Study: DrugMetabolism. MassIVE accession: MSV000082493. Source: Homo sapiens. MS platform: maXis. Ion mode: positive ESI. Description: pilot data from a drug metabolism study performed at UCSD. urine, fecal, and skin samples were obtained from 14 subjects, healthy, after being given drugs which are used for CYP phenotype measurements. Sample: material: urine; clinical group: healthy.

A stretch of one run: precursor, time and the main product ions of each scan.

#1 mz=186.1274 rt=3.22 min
+++ (over 30%): 163.111. ++ (10 to 30%): 127.088, 163.945, 181.125. + (up to 10%): 75.021, 75.031, 79.016, 93.036, 98.980, 111.002, 115.036, 128.948, 145.103, 163.001.

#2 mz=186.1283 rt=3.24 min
+++ (over 30%): 145.102, 163.114. ++ (10 to 30%): 89.038, 127.090, 164.113, 181.005, 181.118. + (up to 10%): 76.996, 107.051, 118.936, 135.094, 145.059, 163.091, 180.058.

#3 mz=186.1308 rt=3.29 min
+++ (over 30%): 127.094, 163.113. ++ (10 to 30%): 145.104, 163.000, 181.125. + (up to 10%): 75.021, 79.015, 99.060, 107.051, 128.089, 144.015, 144.990, 146.114, 163.940, 181.032.

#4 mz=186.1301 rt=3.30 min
+++ (over 30%): 127.089, 145.104, 163.114, 181.123. ++ (10 to 30%): 75.024, 149.091, 186.130. + (up to 10%): 83.080, 93.034, 99.059, 125.104, 128.936, 141.050, 144.990, 162.989, 181.950, 182.127, 182.942, 183.136.

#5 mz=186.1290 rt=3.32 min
+++ (over 30%): 163.112. ++ (10 to 30%): 83.081, 127.088, 144.988, 145.103, 181.122, 186.127. + (up to 10%): 78.001, 112.147, 115.055, 117.068, 121.063, 146.956, 161.965, 163.079, 163.942, 164.111, 174.059, 181.948, 182.148.

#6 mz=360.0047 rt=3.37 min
+++ (over 30%): 358.260. ++ (10 to 30%): 95.082, 98.987, 155.140, 163.076, 238.876. + (up to 10%): 137.131, 156.149, 238.918, 255.177, 270.866, 284.166, 287.953, 316.874, 328.001, 331.952, 351.144, 351.966.

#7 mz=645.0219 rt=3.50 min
+++ (over 30%): 201.003, 240.900, 247.072, 337.105, 439.152, 496.215, 540.973, 543.879, 546.833, 554.906, 614.549. ++ (10 to 30%): 309.164, 374.901, 388.809, 456.162, 463.837, 476.663, 494.784, 523.535, 525.006, 541.137, 541.966, 542.967, 546.791, 563.046, 578.374, 578.964, 607.025.

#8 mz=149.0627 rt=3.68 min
+++ (over 30%): 88.943, 98.999, 121.102, 132.917, 137.023, 147.016.

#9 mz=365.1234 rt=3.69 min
+++ (over 30%): 80.943, 133.084, 155.098, 175.139, 205.995, 246.937, 250.866, 274.951, 320.913, 324.916, 363.019, 363.104.

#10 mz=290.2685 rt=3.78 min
+++ (over 30%): 242.249, 290.272. + (up to 10%): 159.015, 184.985, 210.225, 218.842, 251.023, 253.017, 266.964.

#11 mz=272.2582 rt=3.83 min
+++ (over 30%): 254.250, 272.261. ++ (10 to 30%): 169.925, 170.946, 179.034, 254.197. + (up to 10%): 174.977, 195.034, 211.015, 232.132, 249.005, 255.242.

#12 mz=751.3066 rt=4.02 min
+++ (over 30%): 437.194, 438.195. ++ (10 to 30%): 437.252. + (up to 10%): 173.994, 268.995, 321.839, 476.851, 499.735, 544.799, 551.019, 571.208, 579.034, 587.259, 588.278, 596.738, 602.764, 606.983, 635.045, 646.765, 651.999, 661.487, 666.009, 681.069, 688.996, 692.067, 711.019.

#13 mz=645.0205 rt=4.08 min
+++ (over 30%): 233.079, 311.960, 332.095, 387.048, 407.069, 412.720, 412.781, 415.832, 433.871, 442.899, 455.758, 460.798, 461.272, 480.805, 481.012, 486.881, 513.065, 523.862, 526.493, 531.027, 532.516, 539.934, 550.658, 560.019, 574.911, 604.945, 612.872, 614.640.

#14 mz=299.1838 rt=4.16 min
+++ (over 30%): 299.184. + (up to 10%): 83.016, 177.090, 186.909, 214.968, 220.891, 232.950, 234.046, 240.037, 253.176, 267.190, 274.965, 275.007, 276.002, 278.958, 279.246, 283.175, 297.241.

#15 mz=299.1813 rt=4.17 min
+++ (over 30%): 299.186. ++ (10 to 30%): 237.181, 295.106. + (up to 10%): 138.958, 166.908, 177.054, 210.912, 214.965, 258.287.

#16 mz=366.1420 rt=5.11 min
+++ (over 30%): 112.115, 129.084, 164.933, 309.206, 348.835.

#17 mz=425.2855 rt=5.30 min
+++ (over 30%): 425.288. ++ (10 to 30%): 286.843. + (up to 10%): 123.077, 152.993, 197.089, 206.021, 223.023, 243.989, 254.858, 254.938, 321.855, 329.956, 371.293, 423.175, 423.293.

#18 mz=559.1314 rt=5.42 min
+++ (over 30%): 559.132. + (up to 10%): 135.079, 173.065, 220.200, 223.060, 225.040, 228.044, 267.018, 268.991, 269.977, 279.833, 283.104, 285.009, 301.054, 317.093, 326.741, 355.065, 356.065, 357.065, 358.079, 371.097, 372.116, 373.098, 374.110, 383.749, 424.961, 524.004, 544.953.

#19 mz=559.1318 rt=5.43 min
+++ (over 30%): 559.133. + (up to 10%): 80.944, 121.058, 202.977, 209.010, 209.116, 224.059, 225.052, 228.038, 267.016, 280.793, 281.045, 285.186, 286.999, 298.085, 317.074, 355.069, 356.069, 357.068, 358.073, 361.038, 371.109, 372.105, 373.102, 376.119, 403.275, 542.610, 557.258.

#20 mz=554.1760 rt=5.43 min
+++ (over 30%): 223.062, 299.062, 355.072, 371.105, 372.108, 551.635. ++ (10 to 30%): 224.059, 225.041, 281.051, 297.086, 300.066, 356.074, 357.072, 373.100, 550.633. + (up to 10%): 116.982, 227.046, 236.980, 269.003, 294.040, 355.127, 360.035, 368.890, 371.032, 388.872, 445.111, 497.096, 503.124.

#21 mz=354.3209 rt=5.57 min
+++ (over 30%): 331.305. ++ (10 to 30%): 75.021, 131.076, 313.296, 314.286, 332.310, 349.314, 354.320. + (up to 10%): 83.081, 135.081, 139.079, 149.098, 158.966, 165.024, 175.130, 182.889, 184.893, 225.142, 271.252, 295.897, 297.275, 329.281, 331.269, 331.374, 334.310, 335.099, 351.840, 352.358.

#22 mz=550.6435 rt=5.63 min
+++ (over 30%): 215.013, 222.845, 232.994, 253.979, 298.351, 305.150, 323.026, 345.264, 439.794, 479.936, 522.822, 547.331.

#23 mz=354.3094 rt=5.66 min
+++ (over 30%): 313.292, 331.304. ++ (10 to 30%): 76.999, 95.013, 145.102, 332.309. + (up to 10%): 80.942, 99.061, 99.098, 99.111, 101.035, 111.058, 127.085, 129.068, 130.075, 131.080, 147.076, 148.085, 161.095, 163.069, 177.109, 211.246, 251.266, 309.935, 313.246, 314.301, 332.265, 349.314.

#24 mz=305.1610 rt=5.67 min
+++ (over 30%): 90.965, 113.042, 220.904, 240.881, 249.177, 252.898, 262.887, 264.084, 270.913, 280.142, 280.868, 280.894, 282.889.

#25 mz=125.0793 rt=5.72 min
+++ (over 30%): 116.970, 125.079. ++ (10 to 30%): 83.054, 121.966, 122.020.

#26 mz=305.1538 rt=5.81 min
+++ (over 30%): 209.904, 237.887, 243.916, 250.894, 252.892, 262.900, 264.878, 271.896, 280.886, 282.896, 283.901, 289.066, 289.268, 294.929, 298.910, 303.143, 303.180. ++ (10 to 30%): 211.900, 218.907, 227.052, 234.888, 243.977, 244.881, 274.866, 303.040.

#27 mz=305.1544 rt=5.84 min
+++ (over 30%): 305.156. ++ (10 to 30%): 280.903, 282.895. + (up to 10%): 113.060, 133.915, 167.990, 189.871, 202.896, 205.873, 207.174, 231.886, 233.983, 236.907, 244.876, 250.873, 254.907, 263.906, 280.179, 298.911, 302.679.

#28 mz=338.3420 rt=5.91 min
+++ (over 30%): 321.317, 338.344. ++ (10 to 30%): 303.306. + (up to 10%): 95.082, 96.081, 97.098, 111.076, 115.106, 123.116, 128.105, 135.116, 156.138, 167.141, 170.153, 189.161, 193.081, 193.122, 196.221, 198.187, 212.197, 226.223, 240.086, 240.235, 287.199, 297.302, 318.883, 320.877, 322.320.

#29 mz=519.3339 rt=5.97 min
+++ (over 30%): 291.116, 347.179, 403.238, 404.245, 459.305. ++ (10 to 30%): 190.902, 235.053, 386.752, 460.311, 481.285. + (up to 10%): 180.869, 243.156, 292.116, 292.935, 348.188, 361.139, 363.837, 372.095, 400.745, 421.258, 459.257, 461.212, 461.300, 467.151, 495.808, 516.328, 517.422, 517.469.

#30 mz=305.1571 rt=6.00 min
+++ (over 30%): 305.157. ++ (10 to 30%): 250.884, 252.914, 263.889, 298.914. + (up to 10%): 76.100, 151.940, 157.089, 192.877, 194.091, 201.861, 231.878, 234.900, 238.879, 246.884, 247.885, 262.888, 279.010, 284.025, 303.092, 303.139.

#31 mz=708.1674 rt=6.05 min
+++ (over 30%): 708.166. ++ (10 to 30%): 374.100. + (up to 10%): 197.954, 224.057, 226.035, 267.992, 285.029, 285.110, 298.082, 299.043, 299.062, 300.061, 302.056, 356.065, 357.066, 358.067, 361.022, 365.124, 371.102, 372.096, 373.094, 404.833, 431.085, 433.083, 447.109, 448.170, 449.111, 504.040.

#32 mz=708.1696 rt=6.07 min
+++ (over 30%): 708.169. ++ (10 to 30%): 225.048, 299.059, 299.094, 357.074, 362.023, 372.112, 373.103, 446.113, 447.122. + (up to 10%): 167.051, 226.041, 269.004, 284.057, 297.081, 298.094, 300.020, 355.062, 356.068, 358.073, 361.024, 363.030, 371.098, 374.099, 448.117, 539.245, 668.108, 688.193.

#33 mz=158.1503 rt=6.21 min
+++ (over 30%): 115.958, 158.152. ++ (10 to 30%): 114.976, 138.998. + (up to 10%): 74.931, 102.090, 117.955, 126.966, 133.968, 135.971, 142.084, 151.980.

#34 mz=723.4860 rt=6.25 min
+++ (over 30%): 607.396, 663.453, 664.456, 685.443. ++ (10 to 30%): 81.063, 495.268, 551.327, 608.401, 686.444. + (up to 10%): 155.103, 164.041, 307.131, 341.723, 364.258, 471.725, 480.935, 494.545, 496.270, 513.033, 552.325, 584.538, 658.456, 661.035, 665.479, 696.307, 703.425, 720.189, 721.476.

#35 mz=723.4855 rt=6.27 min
+++ (over 30%): 607.393, 663.454, 664.457. ++ (10 to 30%): 495.264, 551.331, 552.339, 685.433. + (up to 10%): 83.042, 162.053, 219.005, 319.859, 351.261, 354.839, 383.145, 384.147, 439.205, 466.719, 496.274, 561.851, 608.387, 609.409, 662.555, 663.535, 664.565, 665.460, 686.462, 695.150, 721.479.

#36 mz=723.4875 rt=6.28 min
+++ (over 30%): 495.267, 607.395, 663.453, 664.457. ++ (10 to 30%): 551.325, 608.400, 665.464, 685.431. + (up to 10%): 179.069, 327.080, 365.141, 383.133, 421.858, 439.202, 440.215, 496.270, 497.334, 552.287, 552.333, 553.330, 568.311, 607.315, 664.540, 686.441, 687.436, 697.170, 721.468.

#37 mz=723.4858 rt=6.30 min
+++ (over 30%): 551.332, 607.395, 663.454, 664.457, 685.436. ++ (10 to 30%): 495.271, 552.336, 608.393, 665.463. + (up to 10%): 383.145, 439.204, 440.214, 496.271, 497.263, 553.334, 609.398, 666.462, 686.441, 687.483.

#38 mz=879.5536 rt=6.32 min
+++ (over 30%): 217.103. ++ (10 to 30%): 213.114, 685.438. + (up to 10%): 214.106, 215.097, 218.104, 240.822, 285.045, 337.077, 358.906, 418.768, 451.052, 454.945, 468.019, 521.040, 544.100, 609.286, 663.182, 707.784, 772.810, 783.670, 790.953, 861.035.

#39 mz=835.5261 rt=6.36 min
+++ (over 30%): 173.077. ++ (10 to 30%): 171.069, 174.081. + (up to 10%): 115.111, 173.042, 174.101, 175.077, 176.081, 176.120, 266.203, 389.296, 423.250, 435.770, 454.041, 484.684, 488.012, 499.106, 506.154, 626.564, 667.251, 685.448, 686.460, 755.355, 774.403, 795.021, 814.887.

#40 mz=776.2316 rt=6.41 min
+++ (over 30%): 355.070, 356.068, 371.102, 372.103, 445.121. ++ (10 to 30%): 223.062, 224.061, 281.053, 285.011, 297.082, 299.065, 300.063, 301.060, 357.066, 359.030, 373.098, 429.087, 446.120, 503.106, 519.144, 776.235. + (up to 10%): 225.048, 341.018, 360.027, 361.028, 415.037, 430.092, 447.115.

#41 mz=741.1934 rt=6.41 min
+++ (over 30%): 299.061, 355.071, 359.030, 429.089, 503.108. ++ (10 to 30%): 147.062, 149.042, 167.051, 225.043, 227.038, 239.093, 240.098, 281.052, 285.011, 300.056, 301.058, 341.020, 415.032, 416.038, 417.035, 504.102, 505.107. + (up to 10%): 221.087, 360.035, 430.073, 431.091, 475.009, 505.153.

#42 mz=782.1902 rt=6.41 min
+++ (over 30%): 225.062, 299.057, 301.062, 357.066, 371.101, 373.099, 782.183. ++ (10 to 30%): 209.011, 223.062, 227.037, 287.013, 337.102, 355.069, 356.066, 358.075, 359.034, 361.037, 372.104, 374.099, 430.106, 431.085, 432.091, 445.120, 446.121, 447.119, 448.129, 607.390, 779.234.

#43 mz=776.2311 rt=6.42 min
+++ (over 30%): 355.068, 371.101, 445.118. ++ (10 to 30%): 223.064, 285.013, 297.080, 299.064, 300.061, 356.071, 372.102, 373.091, 429.092, 446.121, 447.117, 503.106, 505.108, 519.140. + (up to 10%): 167.053, 224.061, 267.000, 281.048, 357.064, 359.030, 360.023, 430.091, 504.106, 520.140, 776.239.

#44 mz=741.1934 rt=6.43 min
+++ (over 30%): 239.096, 299.062, 355.070, 359.031, 429.095, 503.105. ++ (10 to 30%): 149.038, 167.056, 221.082, 281.049, 295.097, 300.062, 301.058, 341.021, 356.067, 360.023, 415.035, 416.031, 417.037, 430.088, 431.088, 504.110, 505.100. + (up to 10%): 225.036, 302.066, 326.962, 506.111, 685.436.

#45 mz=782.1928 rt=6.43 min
+++ (over 30%): 355.068, 357.065, 373.098, 447.122, 782.183. ++ (10 to 30%): 223.064, 225.043, 267.005, 297.082, 299.058, 300.065, 301.060, 343.017, 356.069, 358.072, 359.027, 360.024, 361.029, 367.189, 371.099, 372.104, 375.092, 430.089, 445.124, 446.124, 495.277, 505.109, 706.507.

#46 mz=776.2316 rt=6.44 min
+++ (over 30%): 223.064, 355.068, 371.104, 372.103, 445.119. ++ (10 to 30%): 285.009, 297.083, 298.082, 299.059, 357.070, 373.097, 429.092, 446.121, 447.122, 504.110, 776.228. + (up to 10%): 224.061, 226.049, 227.044, 282.056, 341.013, 356.070, 360.030, 389.112, 416.035, 430.083, 503.114, 519.127.

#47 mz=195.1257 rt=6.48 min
+++ (over 30%): 89.054, 107.063, 133.084, 152.928, 170.943, 189.961. ++ (10 to 30%): 135.114, 177.106, 190.940.

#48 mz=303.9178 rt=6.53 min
+++ (over 30%): 262.891, 280.900. ++ (10 to 30%): 234.900, 244.884, 250.887, 252.903, 281.898, 298.911. + (up to 10%): 160.095, 173.080, 199.102, 208.919, 216.904, 217.868, 228.877, 236.909, 237.888, 239.880, 242.986, 243.980, 251.887, 254.903, 261.898, 279.901, 281.862, 282.889, 283.915, 299.918.

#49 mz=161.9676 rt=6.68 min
+++ (over 30%): 114.953, 116.968, 117.955, 118.958, 127.955, 143.952, 150.955, 151.960.

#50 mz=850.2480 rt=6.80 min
+++ (over 30%): 355.071, 357.068, 371.101, 372.101, 445.121, 446.117, 447.118. ++ (10 to 30%): 223.062, 227.033, 268.002, 281.054, 297.079, 299.066, 300.057, 341.015, 356.077, 359.015, 361.027, 373.094, 374.098, 429.088, 505.102. + (up to 10%): 228.025, 298.093, 448.102, 519.133, 731.405, 850.242.

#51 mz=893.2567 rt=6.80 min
+++ (over 30%): 299.059, 355.069, 356.071, 371.102, 429.093, 445.125. ++ (10 to 30%): 223.069, 281.048, 297.080, 301.052, 357.064, 359.028, 372.101, 373.094, 415.035, 430.085, 446.126, 579.126, 877.275. + (up to 10%): 149.042, 225.043, 360.026, 373.129, 478.116, 503.098, 519.133, 815.217, 818.209.
